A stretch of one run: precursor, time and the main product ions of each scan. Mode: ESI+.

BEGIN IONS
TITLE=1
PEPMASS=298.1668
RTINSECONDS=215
83.055 501
124.051 48
126.067 999
127.070 97
166.066 283
178.066 70
180.084 86
197.090 63
198.098 64
211.106 121
212.113 60
213.121 89
225.123 98
226.131 55
268.155 69
272.142 64
285.147 186
298.167 392
END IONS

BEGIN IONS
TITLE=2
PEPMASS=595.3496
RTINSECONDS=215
126.066 34
166.065 175
178.066 46
180.082 73
212.113 34
213.121 43
271.130 33
272.138 48
285.147 150
303.159 35
344.164 61
345.172 741
346.175 237
347.178 33
470.262 677
471.265 328
472.268 49
595.350 999
END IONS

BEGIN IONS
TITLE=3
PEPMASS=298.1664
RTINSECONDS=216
83.055 358
122.072 44
126.067 999
127.070 108
152.048 43
166.065 224
178.066 62
180.081 58
198.099 44
211.105 74
212.115 58
213.120 69
225.121 65
226.129 47
268.154 64
285.147 111
286.150 54
298.166 368
END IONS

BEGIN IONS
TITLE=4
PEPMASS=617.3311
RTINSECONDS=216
148.051 60
190.065 84
202.066 117
227.908 31
269.923 22
315.157 87
316.161 30
327.157 69
331.942 42
345.173 26
367.154 58
470.265 25
492.244 208
493.247 77
540.000 45
595.350 64
596.349 39
617.332 999
END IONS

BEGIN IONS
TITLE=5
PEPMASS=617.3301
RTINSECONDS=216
180.082 50
190.066 87
202.066 156
227.910 58
245.922 50
315.157 107
327.157 46
331.943 38
351.952 34
367.153 43
393.961 49
470.258 40
475.988 36
477.984 53
492.244 239
493.246 87
540.001 71
617.332 999
END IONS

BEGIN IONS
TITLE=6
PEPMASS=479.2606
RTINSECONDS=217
99.016 73
180.082 57
229.143 60
241.107 45
247.155 154
347.179 75
365.204 50
397.235 50
401.222 47
407.215 84
408.218 44
425.227 325
426.230 78
443.241 133
461.250 999
462.254 378
463.260 83
479.259 400
END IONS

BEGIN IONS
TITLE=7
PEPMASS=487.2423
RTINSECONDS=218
109.081 54
126.063 46
150.068 128
153.032 408
168.081 417
180.082 442
195.047 249
196.047 54
275.159 91
293.175 999
294.180 150
303.155 56
305.176 106
322.115 56
455.174 76
456.174 55
470.231 56
484.264 67
END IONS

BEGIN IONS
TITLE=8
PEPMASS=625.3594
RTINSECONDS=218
180.082 46
285.147 47
289.931 33
301.143 57
343.153 103
344.164 187
345.170 49
393.964 42
468.245 292
469.248 110
477.985 34
540.004 60
593.332 339
594.338 120
595.339 30
622.029 999
623.031 287
625.361 162
END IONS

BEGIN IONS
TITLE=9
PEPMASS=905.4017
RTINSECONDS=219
136.050 16
180.082 55
210.093 16
225.081 17
289.137 20
303.167 16
325.104 19
468.236 17
476.184 22
489.188 20
597.212 65
767.326 16
901.986 20
902.339 17
902.408 39
902.761 26
903.389 36
905.399 999
END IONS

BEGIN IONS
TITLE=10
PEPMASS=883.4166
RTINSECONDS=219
180.083 194
201.036 120
256.047 94
267.160 91
291.055 91
297.102 143
298.094 93
315.123 74
323.080 999
324.083 207
422.157 132
439.182 373
440.183 112
589.253 137
617.256 410
618.257 192
619.259 111
883.415 607
END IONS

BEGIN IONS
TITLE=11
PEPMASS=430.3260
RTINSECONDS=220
83.056 37
86.066 94
128.045 89
132.057 37
156.076 37
161.114 34
180.083 57
220.090 40
223.068 50
266.094 38
269.107 44
297.205 42
303.159 41
311.128 35
312.121 47
395.265 41
412.164 43
430.325 999
END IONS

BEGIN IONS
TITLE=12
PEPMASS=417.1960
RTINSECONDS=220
126.070 116
130.063 110
131.061 78
148.041 107
160.059 82
169.081 86
180.080 123
190.102 105
218.066 127
220.082 116
232.083 227
233.090 119
290.090 97
292.107 999
415.124 109
415.199 158
415.242 97
417.196 759
END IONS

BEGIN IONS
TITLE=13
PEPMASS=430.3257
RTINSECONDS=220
86.065 34
120.054 75
126.067 48
128.047 175
129.052 59
131.062 51
168.039 40
177.040 34
180.083 68
188.051 38
204.090 33
230.074 40
266.089 83
305.146 39
368.213 32
412.324 35
413.143 39
430.325 999
END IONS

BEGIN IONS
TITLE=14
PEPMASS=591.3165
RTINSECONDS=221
166.066 107
180.082 61
211.106 43
225.121 56
240.147 46
285.147 109
299.164 999
300.168 275
301.170 42
344.166 52
345.172 507
346.174 65
423.245 67
467.243 34
470.261 441
471.262 68
589.311 53
591.317 856
END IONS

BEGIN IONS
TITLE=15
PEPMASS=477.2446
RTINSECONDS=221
99.017 67
126.067 73
136.054 53
153.047 55
155.061 69
169.068 57
180.081 96
205.101 60
225.108 58
267.129 68
291.158 62
365.169 79
441.222 82
459.236 999
460.235 278
461.240 107
475.225 58
477.243 427
END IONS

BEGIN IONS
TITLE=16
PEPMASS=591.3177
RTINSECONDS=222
166.066 24
180.081 21
225.122 34
240.147 38
285.146 36
299.164 999
300.168 240
301.172 44
345.171 160
346.172 25
422.236 24
423.248 43
467.236 26
470.262 154
471.264 27
591.318 773
END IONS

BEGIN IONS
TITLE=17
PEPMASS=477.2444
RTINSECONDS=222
99.015 147
126.066 75
147.092 70
169.082 81
171.097 67
187.092 94
197.113 70
209.114 84
239.127 72
293.173 97
409.231 75
427.243 75
441.220 87
459.234 999
460.236 196
461.240 74
463.266 394
477.243 342
END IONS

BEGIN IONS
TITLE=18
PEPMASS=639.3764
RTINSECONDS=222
180.083 240
211.106 111
273.147 94
285.148 205
289.142 95
301.144 211
303.159 110
329.136 69
343.154 167
344.162 608
345.167 137
347.153 164
468.246 999
469.250 385
593.334 987
594.336 323
595.339 69
639.375 675
END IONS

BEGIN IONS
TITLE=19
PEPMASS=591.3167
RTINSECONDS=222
166.066 21
180.083 26
225.122 35
240.144 27
285.146 35
299.164 999
300.168 234
301.171 32
344.165 23
345.171 171
423.245 28
466.227 25
467.233 27
470.261 136
591.317 511
END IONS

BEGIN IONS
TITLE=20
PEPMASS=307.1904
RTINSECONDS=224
83.055 25
122.071 306
123.075 29
126.066 52
164.086 95
182.098 999
183.101 111
247.166 202
248.169 35
289.179 51
307.191 537
END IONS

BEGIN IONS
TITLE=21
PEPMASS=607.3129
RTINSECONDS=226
124.050 40
164.051 24
180.082 999
181.085 123
182.059 25
301.141 30
303.159 975
304.164 189
305.172 68
317.139 33
329.171 25
347.151 29
472.242 24
482.222 103
483.230 22
484.237 86
605.310 23
607.312 324
END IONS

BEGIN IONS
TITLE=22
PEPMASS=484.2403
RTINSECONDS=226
86.066 52
168.081 47
180.080 152
198.094 43
271.133 98
331.154 186
332.163 47
341.139 64
359.152 999
360.154 336
361.167 52
377.092 48
383.344 128
481.264 59
481.315 115
482.210 64
482.280 101
484.238 624
END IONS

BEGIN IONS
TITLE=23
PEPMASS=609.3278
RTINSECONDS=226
120.055 30
124.051 83
164.051 37
168.080 27
180.083 999
181.085 125
300.171 28
301.147 40
303.158 441
304.164 145
305.170 57
347.154 37
468.243 29
482.218 40
484.244 44
589.302 29
607.312 106
609.332 136
END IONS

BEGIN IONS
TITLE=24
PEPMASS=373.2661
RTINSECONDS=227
126.065 355
133.079 178
145.082 233
149.075 262
155.065 175
159.095 192
199.135 178
231.163 250
245.146 306
247.159 175
297.980 160
313.201 166
353.145 221
355.252 999
356.262 338
371.167 262
371.250 195
373.266 938
END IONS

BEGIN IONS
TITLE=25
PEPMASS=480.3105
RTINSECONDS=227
83.055 19
126.066 21
152.048 25
162.032 17
180.083 83
190.068 27
271.133 34
293.173 24
303.164 18
331.159 53
359.151 209
382.338 703
383.343 248
384.347 48
400.351 192
401.351 62
463.271 22
480.312 999
END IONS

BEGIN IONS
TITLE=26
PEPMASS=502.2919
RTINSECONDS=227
132.078 31
156.054 31
160.054 37
180.082 196
181.085 56
241.088 32
293.176 64
305.173 40
325.137 30
334.127 32
374.148 36
382.338 359
383.344 196
407.142 29
481.218 55
500.213 41
500.251 34
502.294 999
END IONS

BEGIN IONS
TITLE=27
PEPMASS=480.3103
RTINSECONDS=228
126.068 25
137.034 24
152.050 22
166.062 24
180.081 67
226.094 21
271.132 37
291.150 22
303.156 24
331.155 38
359.152 143
380.326 57
382.339 637
383.341 174
384.349 33
400.351 150
401.351 41
480.311 999
END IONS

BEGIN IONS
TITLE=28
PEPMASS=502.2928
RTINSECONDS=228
81.037 35
126.066 50
168.081 63
180.083 232
189.102 63
220.110 37
293.171 46
313.142 38
337.140 35
380.327 42
382.342 382
383.343 138
384.342 53
385.169 40
479.267 35
486.343 46
500.270 85
502.293 999
END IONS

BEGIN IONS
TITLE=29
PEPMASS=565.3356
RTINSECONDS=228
126.064 164
180.081 476
217.114 157
299.160 210
300.173 154
305.175 180
315.156 696
394.204 203
408.220 244
422.237 999
423.242 465
424.256 332
441.262 220
547.325 676
548.329 458
549.329 187
562.340 150
563.350 816
END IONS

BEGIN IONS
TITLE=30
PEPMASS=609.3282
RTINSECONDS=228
124.050 52
164.050 66
180.082 999
181.086 126
182.062 73
287.128 65
288.130 21
303.159 869
304.162 229
305.171 41
317.139 22
482.226 68
484.239 123
485.247 50
607.316 97
609.327 238
END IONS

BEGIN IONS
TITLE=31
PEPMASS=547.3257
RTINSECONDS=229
120.057 49
126.065 51
164.048 51
180.081 166
213.121 63
217.048 61
221.110 50
225.120 175
239.141 79
272.138 269
297.147 387
298.155 600
299.162 118
420.222 65
422.237 414
423.242 76
545.308 361
547.327 999
END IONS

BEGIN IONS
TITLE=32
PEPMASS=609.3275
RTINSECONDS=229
124.051 68
138.069 22
164.050 63
180.082 837
181.085 99
182.060 34
287.126 46
303.159 999
304.162 180
305.172 50
482.223 128
483.226 58
484.242 125
485.242 34
607.311 157
609.327 211
END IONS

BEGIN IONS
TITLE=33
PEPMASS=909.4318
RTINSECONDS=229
147.023 43
180.081 149
181.081 49
291.158 41
437.136 44
471.276 48
506.207 67
550.249 60
595.349 46
596.334 45
601.250 47
615.262 57
643.267 170
644.260 49
823.274 42
906.432 53
907.319 63
909.432 999
END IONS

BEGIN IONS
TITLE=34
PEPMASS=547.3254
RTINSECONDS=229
170.071 78
180.081 208
213.122 62
225.119 72
271.126 75
272.139 109
297.145 178
298.157 586
299.161 122
345.165 70
421.233 62
422.237 212
423.242 66
531.321 59
544.377 60
545.256 81
545.320 376
547.326 999
END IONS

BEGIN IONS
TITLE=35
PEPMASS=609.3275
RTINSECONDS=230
124.050 85
164.049 40
180.082 929
181.084 113
182.062 54
287.129 44
303.159 999
304.162 170
305.170 66
347.154 21
482.225 118
483.229 58
484.238 118
606.287 20
607.314 125
609.327 262
END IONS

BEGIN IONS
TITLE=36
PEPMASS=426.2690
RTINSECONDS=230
126.065 174
162.072 61
168.081 153
180.083 110
198.101 61
227.134 75
269.112 78
293.173 87
300.171 114
301.179 710
302.123 63
305.171 67
346.112 57
346.174 57
409.279 60
424.231 60
424.255 82
426.270 999
END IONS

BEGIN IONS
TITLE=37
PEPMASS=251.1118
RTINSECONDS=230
98.947 69
107.056 63
111.034 69
115.028 93
130.061 131
149.057 77
173.022 87
180.058 87
183.997 67
188.043 87
206.080 69
214.086 65
223.116 69
224.035 83
233.104 67
240.106 93
244.945 65
251.111 999
END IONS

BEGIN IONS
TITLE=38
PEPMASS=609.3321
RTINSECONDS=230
124.050 46
164.052 55
180.083 999
181.085 96
287.129 36
293.173 23
303.159 801
304.160 108
305.174 63
317.140 29
347.147 21
472.233 25
482.228 109
483.233 23
484.242 106
607.314 92
609.325 329
END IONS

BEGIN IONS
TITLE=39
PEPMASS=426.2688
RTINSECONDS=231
116.046 68
126.069 127
150.067 101
166.066 72
168.080 89
180.079 115
226.135 62
229.117 66
249.061 67
272.139 76
275.168 78
286.154 66
300.165 101
301.181 409
302.183 185
303.162 125
424.265 96
426.269 999
END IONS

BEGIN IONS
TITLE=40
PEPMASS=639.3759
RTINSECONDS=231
180.083 275
181.090 80
271.129 130
283.134 84
285.145 258
301.143 151
329.143 241
343.155 137
344.164 692
345.163 81
468.247 999
469.248 405
593.334 885
594.336 421
595.350 118
625.330 94
637.321 143
639.375 455
END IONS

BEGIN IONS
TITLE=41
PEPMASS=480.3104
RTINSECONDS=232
180.083 31
382.339 999
383.344 305
384.348 53
400.351 30
478.311 24
480.311 267
END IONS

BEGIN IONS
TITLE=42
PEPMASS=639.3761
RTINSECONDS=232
180.082 190
283.129 65
285.147 249
286.148 63
301.146 119
303.160 88
329.139 101
343.157 313
344.164 505
345.169 107
468.246 797
469.249 294
470.252 76
593.334 999
594.335 343
595.339 71
637.328 71
639.376 501
END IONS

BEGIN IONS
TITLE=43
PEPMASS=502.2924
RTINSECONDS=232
126.067 36
168.080 34
171.095 25
180.042 29
180.083 129
210.036 21
210.060 45
217.086 20
240.123 21
305.169 38
382.339 999
383.343 428
384.344 80
502.293 801
END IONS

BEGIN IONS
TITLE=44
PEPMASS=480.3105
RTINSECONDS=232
382.340 999
383.343 298
384.348 40
480.309 250
END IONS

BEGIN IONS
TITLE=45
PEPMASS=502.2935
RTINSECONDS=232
126.067 39
168.081 38
180.083 131
181.087 23
210.060 42
217.047 22
227.163 25
305.174 53
382.339 999
383.342 263
384.347 35
464.280 22
485.340 26
499.300 23
500.164 26
500.219 27
500.285 31
502.295 774
END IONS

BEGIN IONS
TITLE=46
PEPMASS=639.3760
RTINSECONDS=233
180.083 357
211.105 89
283.131 73
285.148 202
301.143 213
303.155 86
331.155 92
343.156 195
344.164 628
345.136 142
345.165 159
347.155 128
468.246 999
469.246 333
593.334 996
594.336 389
637.318 108
639.375 571
END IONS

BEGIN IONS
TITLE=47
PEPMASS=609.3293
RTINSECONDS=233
120.054 23
124.050 75
164.049 58
180.082 999
181.085 173
182.063 66
182.084 20
287.124 65
303.159 886
304.163 190
305.173 53
317.140 25
472.240 23
484.239 240
485.241 65
609.329 301
END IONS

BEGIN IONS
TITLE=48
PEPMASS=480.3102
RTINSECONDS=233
126.065 32
190.070 38
293.174 25
313.148 35
382.339 999
383.343 378
384.348 58
400.348 32
478.335 26
480.311 216
END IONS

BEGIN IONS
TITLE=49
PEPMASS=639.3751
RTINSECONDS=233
164.051 90
180.082 999
285.147 79
293.175 79
301.144 108
303.158 344
329.141 73
343.152 201
344.164 392
345.136 121
345.168 141
347.151 374
468.245 581
469.251 256
593.333 653
594.339 173
637.323 131
639.376 315
END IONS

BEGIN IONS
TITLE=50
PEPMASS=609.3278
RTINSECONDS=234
124.050 71
136.052 21
164.050 78
180.082 999
181.086 104
182.061 44
287.128 28
303.159 979
304.163 178
305.174 49
317.139 28
472.241 23
484.242 367
485.244 82
486.250 28
609.330 382
END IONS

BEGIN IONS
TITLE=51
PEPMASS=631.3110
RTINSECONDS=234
121.061 99
132.015 80
164.045 76
177.035 90
180.081 251
181.085 111
202.065 487
204.046 341
206.064 109
275.160 68
283.046 90
301.146 88
325.140 395
329.138 681
330.140 119
371.181 75
628.334 102
631.311 999
END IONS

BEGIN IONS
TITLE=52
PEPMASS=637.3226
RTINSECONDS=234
126.066 66
180.082 999
293.175 70
301.142 65
303.159 268
304.164 101
305.179 75
343.157 269
344.162 331
347.152 463
348.153 97
468.244 293
469.247 94
593.332 413
594.336 118
634.343 71
635.338 93
637.320 195
END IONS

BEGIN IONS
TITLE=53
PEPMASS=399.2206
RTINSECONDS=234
107.023 168
108.054 67
126.065 43
150.069 139
166.064 38
168.081 785
169.087 73
180.081 36
233.154 28
274.132 250
275.162 174
293.174 999
294.179 201
295.178 26
361.195 24
397.168 27
397.217 30
399.221 546
END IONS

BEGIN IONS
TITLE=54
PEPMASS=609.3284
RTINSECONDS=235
124.052 40
164.050 29
180.082 999
181.085 120
182.061 45
287.127 31
303.159 447
304.163 85
305.177 102
484.241 154
485.245 34
609.327 138
END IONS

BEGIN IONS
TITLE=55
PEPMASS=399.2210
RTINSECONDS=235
83.054 22
107.022 161
108.053 50
126.067 48
150.069 96
166.062 23
168.081 690
169.084 71
180.081 38
214.107 23
274.131 222
275.163 172
276.166 30
293.175 999
294.178 181
397.173 23
397.230 40
399.222 558
END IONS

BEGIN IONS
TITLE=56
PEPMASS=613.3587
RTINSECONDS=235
180.082 999
181.085 128
303.159 32
305.175 348
306.180 52
613.360 143
END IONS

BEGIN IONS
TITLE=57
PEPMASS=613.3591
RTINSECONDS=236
180.082 999
181.085 120
303.157 31
305.175 425
306.178 86
611.344 25
613.357 189
END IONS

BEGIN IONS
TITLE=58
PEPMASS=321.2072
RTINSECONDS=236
83.054 46
120.054 21
121.066 24
126.067 95
136.088 447
137.095 37
178.105 105
180.084 32
194.098 103
196.115 999
197.118 180
261.184 198
262.185 24
303.194 29
321.206 445
END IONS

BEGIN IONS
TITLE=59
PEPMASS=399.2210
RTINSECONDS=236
107.021 282
122.072 68
137.031 52
150.074 143
158.082 55
168.082 947
169.085 233
171.095 72
180.080 76
214.108 58
274.132 277
275.163 199
293.175 999
294.176 232
397.169 72
397.236 108
397.294 67
399.220 516
END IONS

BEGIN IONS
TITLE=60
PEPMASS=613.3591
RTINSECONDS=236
180.082 999
181.085 134
303.158 31
305.175 457
306.179 94
611.345 33
613.359 227
END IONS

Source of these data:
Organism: Homo sapiens
Acquired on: maXis
Material: feces on swab
Treatment: storage in 95% ethanol
Study: 20200205 FecalKit LCMS Evaluation
Tags: fecal, swabs
Accession: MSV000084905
